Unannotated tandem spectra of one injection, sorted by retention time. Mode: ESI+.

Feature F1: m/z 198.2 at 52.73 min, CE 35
66.8:16 68.9:52 78.8:30 80.8:65
82.8:97 85.9:27 92.9:36 94.9:39
96.9:100 99.9:35 107.0:67 110.9:36
113.9:35 121.0:58 125.0:23 128.0:30
135.0:19 180.1:26

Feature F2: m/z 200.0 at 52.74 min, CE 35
96.9:5 158.9:100 182.0:4

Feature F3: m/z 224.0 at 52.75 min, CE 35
182.8:100 200.7:5 206.1:7 207.0:10

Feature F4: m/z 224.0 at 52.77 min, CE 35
182.8:100 200.9:6 206.0:4 207.1:11
208.0:6

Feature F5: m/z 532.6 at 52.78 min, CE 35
189.4:11 235.1:9 282.3:95 283.5:9
311.3:7 336.2:8 338.5:16 378.4:11
449.9:7 460.0:11 474.4:8 487.2:10
488.1:10 514.2:19 515.2:100 516.6:8
517.8:14 532.6:29

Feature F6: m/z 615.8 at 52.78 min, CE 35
220.9:72 309.1:49 335.7:53 347.7:36
390.7:50 400.0:33 466.2:40 475.2:39
476.5:33 552.0:50 554.2:35 570.0:39
572.5:59 587.1:38 596.5:46 597.4:40
598.2:73 599.4:100

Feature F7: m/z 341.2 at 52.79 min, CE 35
135.0:6 247.3:7 300.0:5 323.3:100

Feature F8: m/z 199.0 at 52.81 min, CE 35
68.9:33 78.8:25 80.9:51 83.0:98
85.9:26 92.9:44 95.0:60 96.0:24
96.9:100 99.9:34 106.9:66 110.9:74
114.0:26 121.1:52 127.8:27 139.1:25
157.9:95 181.0:67

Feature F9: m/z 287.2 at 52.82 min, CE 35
109.0:6 149.1:14 163.0:10 175.0:8
177.0:8 186.9:5 191.2:6 199.1:6
225.0:9 228.9:6 245.0:12 246.0:46
251.3:6 255.1:11 259.2:10 267.2:6
269.2:100 275.0:8

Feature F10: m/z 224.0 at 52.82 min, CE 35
182.9:100 200.7:4 205.9:6 207.2:8
208.1:8

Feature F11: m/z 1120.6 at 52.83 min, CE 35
532.0:6 554.5:6 667.2:17 778.1:41
779.0:12 789.9:11 853.8:7 870.1:21
878.2:13 889.9:74 970.0:13 988.1:35
989.8:100 1022.7:7 1030.5:8 1053.2:10

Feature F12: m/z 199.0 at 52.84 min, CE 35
68.9:33 71.9:20 80.9:32 82.9:60
84.0:17 85.9:16 93.0:23 94.9:32
96.8:78 99.9:26 107.0:35 110.9:68
113.9:21 120.9:43 125.0:23 157.8:100
180.5:36 181.2:33

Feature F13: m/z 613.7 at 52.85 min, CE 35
305.4:38 306.3:22 307.4:64 308.7:23
325.1:24 349.4:35 380.9:80 397.3:39
433.2:20 455.3:79 483.8:23 517.1:28
567.4:27 573.1:19 595.4:34 596.1:100
599.0:47 613.4:65

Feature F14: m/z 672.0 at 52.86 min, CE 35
262.9:46 351.2:45 455.3:66 513.3:43
567.2:99 568.8:73 594.4:49 609.0:49
617.8:49 625.4:80 626.0:44 629.8:80
633.9:38 639.3:56 648.9:72 653.2:100
653.9:89 655.3:98

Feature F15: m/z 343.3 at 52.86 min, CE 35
325.2:100

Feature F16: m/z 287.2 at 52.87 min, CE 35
120.9:7 132.9:5 149.1:7 163.0:7
174.9:14 177.0:5 191.0:6 199.2:7
213.1:8 222.8:5 224.9:9 227.0:14
231.1:5 245.3:8 246.0:45 259.1:15
269.1:100 270.2:6

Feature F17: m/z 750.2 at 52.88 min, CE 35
343.3:85 372.1:45 457.4:68 459.3:32
461.2:33 515.2:35 640.9:31 671.9:64
675.7:54 678.6:57 704.3:56 709.1:29
711.0:100 711.8:39 720.9:45 732.0:32
732.7:78 748.3:37

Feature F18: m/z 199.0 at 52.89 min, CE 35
69.0:33 78.9:30 80.9:56 82.8:74
85.9:21 92.9:43 94.9:42 96.9:91
99.9:40 107.0:51 110.9:45 114.0:20
120.9:37 125.0:21 128.0:27 138.7:24
157.9:100 181.1:46

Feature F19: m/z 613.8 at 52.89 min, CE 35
305.1:43 306.1:61 307.2:86 307.9:51
309.2:26 397.3:36 415.1:15 455.2:22
491.2:44 541.0:19 567.5:100 570.9:16
576.0:53 586.8:24 595.4:65 604.8:41
612.0:34 613.5:31

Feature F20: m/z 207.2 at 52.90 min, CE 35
89.0:22 132.9:48 145.0:34 151.0:100
166.0:7 179.0:4 189.0:14

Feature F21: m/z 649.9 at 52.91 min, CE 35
261.1:39 327.4:12 366.5:43 368.1:14
411.1:15 449.4:21 451.3:13 474.1:16
487.2:26 522.1:31 534.4:19 536.0:13
591.1:82 603.7:100 612.7:33 621.6:20
631.5:33 632.3:47

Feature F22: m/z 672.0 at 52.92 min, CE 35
195.2:18 221.2:19 323.2:25 371.1:27
397.0:35 413.4:18 415.5:50 435.4:17
455.1:42 464.5:40 531.3:25 601.0:17
625.9:100 635.0:50 643.2:24 653.5:54
654.6:58 655.6:54

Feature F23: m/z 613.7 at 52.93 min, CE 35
281.5:19 306.2:39 307.3:86 308.5:56
345.2:28 349.5:100 371.4:18 415.1:31
445.1:34 455.2:96 479.6:20 522.5:26
536.5:33 570.8:20 572.7:14 578.3:34
599.2:33 613.6:43

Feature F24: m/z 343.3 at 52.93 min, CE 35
325.2:100

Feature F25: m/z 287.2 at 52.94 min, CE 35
137.0:5 149.0:6 163.1:7 177.1:5
189.1:5 199.0:7 202.9:4 217.0:6
223.0:6 224.9:12 227.2:4 231.2:5
241.0:6 246.0:41 255.0:7 269.1:100
270.2:9

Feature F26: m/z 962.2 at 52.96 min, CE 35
862.3:67 916.8:19 925.3:100 962.3:28

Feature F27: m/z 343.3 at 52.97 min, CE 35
307.0:4 325.2:100

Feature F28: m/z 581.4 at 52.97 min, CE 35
279.2:31 280.9:8 327.5:7 329.3:18
330.4:21 353.5:7 394.3:25 396.9:9
420.9:7 484.5:36 490.1:8 509.4:11
517.3:8 522.1:29 553.2:14 559.4:54
563.0:100 564.6:24

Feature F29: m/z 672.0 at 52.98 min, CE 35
265.1:14 267.4:18 301.1:17 360.2:28
371.2:18 455.1:23 473.1:51 510.1:30
558.5:14 564.9:31 567.2:40 572.9:14
613.4:44 614.1:25 622.5:100 646.5:28
653.9:48 655.5:18

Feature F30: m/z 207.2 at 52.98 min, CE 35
88.9:27 133.0:52 145.0:35 149.0:4
150.9:100 165.9:5 189.1:12

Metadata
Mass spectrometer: LTQ-FT (Thermo Fisher Scientific)
Sample: a blank or control run
Project: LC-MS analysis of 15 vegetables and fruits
